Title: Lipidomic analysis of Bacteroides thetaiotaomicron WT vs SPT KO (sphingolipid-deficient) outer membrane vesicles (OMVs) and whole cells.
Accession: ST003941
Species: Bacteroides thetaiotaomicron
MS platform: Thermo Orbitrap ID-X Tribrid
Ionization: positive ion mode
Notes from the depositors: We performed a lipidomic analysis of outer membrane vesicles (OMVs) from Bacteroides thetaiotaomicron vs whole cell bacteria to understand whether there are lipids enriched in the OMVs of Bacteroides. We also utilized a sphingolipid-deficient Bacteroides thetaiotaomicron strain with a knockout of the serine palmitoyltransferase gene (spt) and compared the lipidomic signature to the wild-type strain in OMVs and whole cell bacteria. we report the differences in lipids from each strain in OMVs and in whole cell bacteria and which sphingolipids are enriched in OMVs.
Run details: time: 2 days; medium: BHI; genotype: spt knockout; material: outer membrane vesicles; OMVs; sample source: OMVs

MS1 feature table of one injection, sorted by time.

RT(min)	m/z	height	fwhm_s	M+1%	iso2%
3.98	257.033	1.0e5	2	-	-
3.98	281.051	1.0e5	2	-	-
3.98	241.038	8.7e4	2	-	-
3.98	299.062	6.8e4	2	-	-
3.98	224.063	6.5e4	2	-	-
3.98	271.048	6.4e4	2	-	-
3.98	339.072	6.4e4	2	-	-
3.98	438.343	5.4e4	2	-	-
3.98	255.053	5.2e4	2	-	-
3.98	253.214	5.2e4	3	-	-
3.98	297.083	1.6e5	2	-	-
3.98	297.046	1.4e5	2	-	-
3.98	722.341	1.1e5	2	90	-
3.98	343.173	7.6e4	11	-	-
3.98	243.017	6.5e4	2	-	-
3.98	418.255	6.1e4	2	-	-
3.98	559.059	5.5e4	2	-	-
3.99	373.097	3.0e5	2	15	-
3.99	355.368	2.6e5	3	21	-
3.99	337.136	2.3e5	2	-	-
3.99	339.373	2.2e5	3	22	-
3.99	387.113	1.7e5	2	14	-
3.99	441.084	1.5e5	2	15	-
3.99	455.100	1.2e5	2	-	-
3.99	593.247	1.2e5	2	-	-
3.99	310.235	1.1e5	2	-	-
3.99	517.070	1.1e5	2	-	-
3.99	318.240	6.7e4	3	-	-
3.99	503.055	6.3e4	2	-	-
3.99	379.114	6.2e4	2	-	-
3.99	661.234	6.2e4	1	-	-
3.99	288.253	6.0e4	2	-	-
3.99	545.043	5.5e4	3	-	-
3.99	323.120	5.0e4	2	-	-
4.00	522.238	3.0e5	2	31	-
4.00	527.193	2.6e5	2	24	-
4.00	306.204	2.0e5	5	20	-
4.00	563.265	1.8e5	2	29	-
4.00	393.087	1.5e5	2	-	-
4.00	364.147	1.1e5	2	-	-
